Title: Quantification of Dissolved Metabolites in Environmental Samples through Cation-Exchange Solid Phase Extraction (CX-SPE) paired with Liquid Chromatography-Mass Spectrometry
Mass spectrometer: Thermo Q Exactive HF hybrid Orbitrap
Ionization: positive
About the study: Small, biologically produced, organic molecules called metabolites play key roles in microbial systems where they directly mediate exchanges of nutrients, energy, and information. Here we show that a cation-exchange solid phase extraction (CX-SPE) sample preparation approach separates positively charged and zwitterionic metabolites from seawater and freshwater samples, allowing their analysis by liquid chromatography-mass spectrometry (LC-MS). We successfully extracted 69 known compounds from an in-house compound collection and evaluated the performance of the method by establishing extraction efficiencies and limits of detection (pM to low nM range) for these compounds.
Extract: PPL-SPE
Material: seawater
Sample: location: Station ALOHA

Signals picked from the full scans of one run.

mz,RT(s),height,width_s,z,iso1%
151.098,425,1.5e5,5,-,-
153.077,427,2.9e5,15,-,-
225.207,427,1.8e5,132,-,-
95.061,428,2.3e6,258,-,-
100.076,428,2.2e5,346,-,-
118.123,428,2.1e5,23,-,-
76.076,434,2.9e5,19,-,-
127.073,434,2.5e5,39,-,-
367.094,435,1.3e7,413,-,-
87.094,438,2.6e5,18,-,-
91.030,439,3.3e5,24,-,-
133.099,441,5.8e5,16,1,8
213.094,441,1.6e5,54,-,-
91.030,446,3.5e5,79,-,-
186.124,449,1.1e6,167,-,-
423.183,449,4.3e5,423,-,-
340.083,449,2.9e5,412,-,-
87.092,454,2.3e6,4,-,-
101.071,454,1.5e6,4,-,-
73.077,454,1.4e6,4,-,-
98.072,454,1.3e6,4,-,-
111.092,454,1.0e6,4,-,-
97.076,454,8.0e5,4,-,-
85.077,454,5.7e5,4,-,-
110.072,454,5.4e5,11,-,-
126.103,454,4.4e5,4,-,-
140.082,454,3.6e5,4,-,-
122.071,454,3.5e5,4,-,-
113.108,454,3.2e5,4,-,-
136.087,454,2.8e5,4,-,-
129.102,454,2.8e5,4,-,-
137.082,454,2.7e5,5,-,-
151.098,454,2.6e5,4,-,-
154.098,454,2.5e5,6,-,-
115.087,454,2.4e5,4,-,-
127.087,454,2.2e5,4,-,-
102.067,454,2.1e5,4,-,-
163.098,454,1.9e5,4,-,-
149.082,454,1.8e5,4,-,-
93.041,454,1.8e5,682,-,-
126.066,454,1.7e5,4,-,-
103.087,454,1.7e5,5,-,-
190.108,454,1.7e5,4,-,-
168.113,454,1.6e5,4,-,-
99.092,454,1.6e5,4,-,-
239.065,455,1.2e6,17,1,6
181.011,456,8.9e7,17,1,3
445.165,456,8.8e5,73,1,19
119.992,456,2.1e5,16,-,-
180.008,457,1.5e6,17,-,-
213.123,459,3.5e5,179,-,-
87.092,461,4.1e6,4,-,-
73.077,461,2.7e6,4,-,-
112.087,461,2.6e6,6,1,5
101.071,461,2.5e6,4,-,-
98.072,461,1.7e6,4,-,-
111.092,461,1.4e6,4,-,-
97.076,461,1.1e6,4,-,-
85.077,461,9.8e5,4,-,-
126.103,461,5.0e5,4,-,-
140.082,461,4.5e5,4,-,-
129.102,461,4.1e5,4,-,-
113.108,461,3.9e5,4,-,-
75.056,461,3.6e5,247,-,-
115.087,461,3.4e5,4,-,-
102.067,461,3.4e5,4,-,-
154.097,461,3.3e5,5,-,-
103.087,461,3.3e5,4,-,-
127.087,461,3.2e5,4,-,-
137.082,461,3.2e5,5,-,-
136.087,461,2.9e5,4,-,-
122.071,461,2.7e5,6,-,-
145.097,461,2.5e5,5,-,-
99.092,461,2.4e5,5,-,-
126.066,461,2.2e5,4,-,-
151.098,461,2.0e5,6,-,-
128.082,461,2.0e5,4,-,-
168.113,461,1.9e5,4,-,-
156.077,461,1.8e5,4,-,-
163.098,461,1.7e5,6,-,-
89.071,461,1.7e5,4,-,-
131.082,461,1.7e5,4,-,-
100.087,461,1.6e5,4,-,-
139.098,461,1.6e5,4,-,-
138.103,461,1.6e5,4,-,-
149.082,461,1.6e5,6,-,-
84.056,461,1.6e5,5,-,-
125.082,465,2.8e5,9,-,-
373.233,471,2.2e5,10,1,20
87.092,472,8.9e5,4,-,-
73.077,472,7.0e5,4,-,-
98.072,472,5.9e5,4,-,-
85.077,472,2.4e5,4,-,-
431.287,472,2.4e5,8,1,17
125.082,475,2.6e5,10,-,-
231.134,476,1.6e5,46,-,-
81.045,479,2.2e5,10,-,-
250.051,481,5.6e5,97,-,-
139.050,481,4.4e5,12,1,7
128.954,481,1.7e5,180,-,-
125.082,491,2.6e5,20,-,-
124.898,495,2.5e5,23,-,-
117.114,497,1.1e6,23,-,-
197.040,498,2.4e6,21,1,5
126.895,498,2.3e5,23,-,-
81.045,498,2.0e5,18,-,-
368.099,506,8.1e5,412,-,-
87.092,506,7.1e5,4,-,-
60.045,506,7.0e5,77,-,-
61.040,506,1.8e5,106,-,-
213.094,506,1.6e5,30,-,-
337.983,506,1.6e5,26,-,-
236.149,506,1.6e5,44,-,-
118.087,511,4.2e5,88,-,-
88.113,511,2.0e5,28,-,-
429.016,515,2.0e5,29,-,-
128.954,515,1.7e5,10,-,-
130.159,516,3.6e6,33,1,9
87.092,520,3.6e6,4,-,-
73.077,520,2.4e6,4,-,-
111.092,520,1.9e6,4,-,-
112.087,520,1.9e6,7,1,5
101.071,520,1.6e6,4,-,-
97.076,520,1.4e6,4,-,-
98.072,520,1.0e6,4,-,-
85.077,520,7.7e5,4,-,-
113.108,520,5.6e5,4,-,-
126.103,520,5.0e5,4,-,-
125.082,520,3.2e5,112,-,-
109.076,520,3.2e5,4,-,-
129.102,520,3.1e5,4,-,-
99.092,520,2.9e5,4,-,-
103.087,520,2.8e5,4,-,-
140.082,520,2.7e5,4,-,-
122.072,520,2.5e5,4,-,-
115.087,520,2.4e5,4,-,-
136.087,520,2.3e5,4,-,-
154.097,520,2.3e5,7,-,-
127.087,520,1.9e5,4,-,-
100.087,520,1.9e5,5,-,-
138.103,520,1.8e5,4,-,-
102.067,520,1.8e5,4,-,-
151.098,520,1.7e5,4,-,-
168.113,520,1.7e5,4,-,-
150.103,520,1.7e5,4,-,-
234.077,522,4.9e6,58,-,-
236.073,522,2.3e5,56,-,-
407.202,522,1.8e5,18,1,20
429.184,522,1.8e5,16,1,21
155.054,523,8.4e5,11,1,4
123.041,523,1.5e5,101,-,-
177.036,524,3.3e5,10,-,-
130.123,524,2.4e5,88,-,-
235.081,525,3.8e5,57,-,-
128.954,525,2.2e5,22,-,-
122.081,529,1.9e6,11,1,4
91.030,529,2.9e5,70,-,-
146.980,531,2.2e5,36,-,-
411.989,531,1.9e5,33,-,-
445.165,533,9.4e5,35,1,18
250.051,533,6.4e5,51,-,-
87.056,535,2.2e5,8,-,-
60.045,540,6.1e5,28,-,-
87.056,541,2.2e5,4,-,-
87.056,549,2.1e5,11,-,-
182.081,552,1.9e5,11,-,-
292.036,554,3.1e5,30,1,9
257.153,554,1.7e5,23,1,12
118.087,555,3.8e5,10,-,-
194.085,555,3.2e5,78,-,-
60.045,556,6.8e5,16,-,-
153.090,557,6.1e5,35,1,5
169.072,560,5.2e5,10,1,6
270.148,561,1.4e6,113,1,10
213.098,564,4.2e6,49,-,-
194.118,564,5.3e5,24,-,-
87.092,566,3.0e6,4,-,-
73.077,566,2.1e6,4,-,-
101.071,566,1.2e6,4,-,-
111.092,566,1.1e6,4,-,-
97.077,566,7.8e5,4,-,-
98.072,566,7.5e5,4,-,-
85.077,566,5.9e5,4,-,-
113.108,566,3.4e5,4,-,-
126.103,566,3.2e5,4,-,-
129.102,566,2.5e5,4,-,-
103.087,566,2.3e5,5,-,-
115.087,566,2.2e5,4,-,-
140.082,566,2.2e5,4,-,-
102.067,566,2.0e5,7,-,-
127.087,566,1.7e5,4,-,-
60.045,569,8.1e5,7,-,-
214.099,569,4.5e5,49,-,-
81.045,569,1.9e5,47,-,-
212.095,570,5.7e7,49,-,-
93.022,570,2.1e5,9,-,-
343.006,580,1.6e5,25,-,-
181.038,581,1.7e5,17,-,-
60.045,581,8.4e5,13,-,-
720.020,581,2.4e5,25,-,-
713.067,583,4.6e6,17,1,9
711.070,583,3.9e6,17,1,11
717.061,583,2.2e6,16,1,6
709.073,583,1.9e6,17,1,9
338.050,583,1.4e6,18,-,-
340.047,583,1.1e6,18,-,-
446.054,583,9.9e5,16,-,-
336.053,583,6.9e5,18,-,-
448.051,583,6.5e5,16,-,-
501.054,583,5.3e5,15,-,-
177.044,583,5.0e5,16,-,-
179.041,583,4.9e5,16,-,-
497.060,583,4.7e5,15,-,-
342.044,583,4.4e5,18,-,-
707.076,583,4.3e5,19,1,7
393.050,583,4.1e5,18,-,-
391.053,583,4.1e5,17,-,-
285.047,583,3.3e5,16,-,-
442.060,583,3.3e5,16,-,-
718.022,583,3.0e5,23,-,-
553.059,583,2.9e5,12,-,-
554.057,583,2.9e5,14,1,45
721.055,583,2.8e5,16,1,7
503.051,583,2.7e5,15,-,-
716.025,583,2.7e5,23,-,-
450.048,583,2.3e5,17,-,-
287.044,583,2.3e5,17,-,-
551.062,583,2.1e5,9,-,-
660.064,583,2.1e5,15,-,-
93.022,583,2.0e5,8,-,-
389.056,583,2.0e5,15,-,-
444.057,584,9.3e5,16,-,-
499.057,584,6.6e5,14,-,-
60.058,584,4.4e5,196,-,-
552.060,584,3.5e5,14,-,-
395.048,584,2.4e5,16,-,-
658.067,584,2.2e5,15,-,-
283.050,584,2.1e5,17,-,-
495.063,584,1.6e5,16,-,-
60.045,587,7.4e5,25,-,-
80.948,587,3.7e5,51,-,-
117.114,588,1.2e6,53,-,-
292.036,589,2.9e5,15,1,7
104.071,593,1.3e6,79,-,-
130.123,593,2.8e5,71,-,-
91.030,599,2.5e5,54,-,-
445.165,600,5.3e5,28,1,15
236.073,601,2.1e5,73,-,-
234.077,603,4.3e6,72,-,-
93.022,604,2.3e5,16,-,-
235.081,610,3.3e5,73,-,-
250.051,611,6.9e5,72,-,-
93.022,612,2.4e5,20,-,-
130.047,614,9.1e5,11,1,2
87.092,616,1.1e7,4,-,-
367.094,616,1.1e7,604,-,-
73.077,616,5.7e6,4,-,-
111.092,616,5.0e6,4,-,-
112.087,616,3.2e6,5,1,5
97.076,616,3.2e6,4,-,-
101.071,616,2.8e6,5,1,5
85.077,616,2.0e6,4,-,-
98.072,616,1.9e6,4,-,-
309.041,616,1.7e6,583,1,4
113.108,616,1.6e6,3,-,-
124.087,616,1.4e6,7,1,6
126.103,616,1.2e6,5,-,-
117.114,616,1.0e6,6,1,5
110.072,616,8.6e5,6,-,-
181.011,616,8.3e5,4,-,-
129.102,616,7.9e5,4,-,-
103.087,616,7.3e5,5,-,-
99.092,616,7.0e5,4,-,-
140.082,616,6.1e5,4,-,-
153.090,616,6.0e5,6,-,-
109.076,616,5.9e5,5,-,-
115.087,616,5.7e5,5,-,-
127.087,616,5.5e5,5,-,-
154.097,616,4.9e5,4,-,-
100.087,616,4.8e5,4,-,-
137.082,616,4.3e5,3,-,-
138.103,616,4.3e5,4,-,-
113.071,616,4.2e5,7,-,-
136.087,616,4.1e5,4,-,-
125.082,616,4.0e5,18,-,-
122.071,616,3.9e5,5,-,-
139.098,616,3.7e5,4,-,-
151.098,616,3.5e5,4,-,-
165.114,616,3.3e5,6,-,-
142.098,616,3.2e5,5,-,-
140.118,616,3.1e5,3,-,-
125.071,616,3.1e5,7,-,-
152.118,616,2.9e5,5,-,-
168.113,616,2.8e5,5,-,-
163.098,616,2.8e5,5,-,-
145.097,616,2.7e5,4,-,-
89.071,616,2.7e5,6,-,-
117.066,616,2.6e5,5,-,-
181.108,616,2.2e5,5,-,-
70.066,616,2.2e5,7,-,-
125.107,616,2.1e5,7,-,-
166.098,616,2.1e5,7,-,-
123.067,616,2.1e5,5,-,-
149.082,616,2.1e5,4,-,-
167.093,616,2.1e5,5,-,-
170.129,616,2.0e5,4,-,-
81.045,616,1.9e5,374,-,-
131.082,616,1.9e5,4,-,-
381.109,616,1.9e5,3,-,-
100.051,616,1.8e5,6,-,-
148.087,616,1.8e5,4,-,-
138.066,616,1.7e5,5,-,-
179.093,616,1.6e5,6,-,-
175.098,616,1.6e5,6,-,-
152.082,616,1.6e5,7,-,-
139.087,616,1.6e5,4,-,-
195.124,616,1.6e5,4,-,-
170.092,616,1.5e5,6,-,-
83.061,617,1.8e6,12,1,5
60.058,617,4.7e5,69,-,-
118.086,617,4.3e5,728,-,-
102.067,617,3.6e5,5,-,-
150.103,617,3.4e5,4,-,-
99.056,617,2.7e5,9,-,-
126.066,617,2.6e5,5,-,-
128.082,617,2.6e5,5,-,-
80.948,617,2.3e5,9,-,-
84.056,617,2.2e5,7,-,-
86.061,617,2.1e5,91,-,-
155.087,617,1.9e5,6,-,-
114.066,617,1.7e5,5,-,-
412.390,635,2.4e5,4,-,-
368.098,641,6.1e5,600,-,-
130.123,642,2.7e5,90,-,-
340.083,647,2.4e5,591,-,-
411.989,650,1.7e5,316,-,-
429.016,653,1.8e5,338,-,-
91.030,659,2.3e5,332,-,-
412.390,666,1.6e5,4,-,-
87.092,669,7.3e6,4,1,4
73.077,669,3.1e6,4,1,3
111.092,669,2.0e6,4,1,6
101.071,669,1.7e6,4,1,5
97.076,669,1.4e6,4,-,-
85.077,669,1.2e6,4,-,-
98.072,669,9.5e5,4,-,-
114.103,669,7.6e5,4,-,-
126.103,669,6.9e5,4,-,-
130.098,669,6.1e5,4,-,-
113.108,669,5.7e5,4,-,-
103.087,669,5.6e5,4,-,-
129.102,669,4.6e5,4,-,-
128.118,669,3.8e5,4,-,-
115.087,669,3.7e5,4,-,-
99.092,669,3.2e5,4,-,-
181.011,669,3.2e5,4,-,-
102.067,669,3.1e5,4,-,-
100.087,669,3.0e5,4,-,-
127.087,669,2.9e5,4,-,-
144.113,669,2.7e5,4,-,-
117.102,669,2.6e5,4,-,-
125.082,669,2.6e5,117,-,-
140.082,669,2.6e5,4,-,-
153.113,669,2.4e5,4,-,-
130.134,669,2.2e5,7,-,-
117.066,669,2.2e5,4,-,-
142.097,669,2.0e5,4,-,-
169.108,669,1.9e5,4,-,-
154.097,669,1.9e5,4,-,-
116.082,669,1.9e5,5,-,-
128.082,669,1.7e5,4,-,-
89.071,669,1.7e5,4,-,-
138.103,669,1.6e5,4,-,-
126.066,669,1.5e5,4,-,-
131.082,669,1.5e5,4,-,-
136.087,669,1.5e5,4,-,-
62.061,671,3.1e5,297,-,-
62.982,688,2.1e5,103,-,-
353.055,690,1.7e6,18,1,10
375.037,690,3.0e5,18,1,11
75.056,713,2.0e5,26,-,-
179.035,720,1.8e5,256,-,-
75.056,750,2.0e5,27,-,-
125.082,757,1.6e5,84,-,-
377.146,760,1.6e6,11,-,-
372.190,760,1.2e6,12,-,-
376.142,760,2.1e5,11,-,-
399.128,760,1.7e5,12,-,-
60.058,761,4.7e5,92,-,-
189.005,764,2.3e5,11,-,-
173.031,767,2.9e5,10,-,-
60.058,780,4.5e5,39,-,-
75.056,781,2.0e5,28,-,-
60.058,825,4.5e5,12,-,-
128.954,827,1.7e6,110,-,-
144.927,827,1.8e5,109,-,-
62.982,836,2.6e5,186,-,-
75.056,847,2.1e5,100,-,-
234.918,849,1.6e5,104,-,-
164.921,879,5.6e5,14,-,-
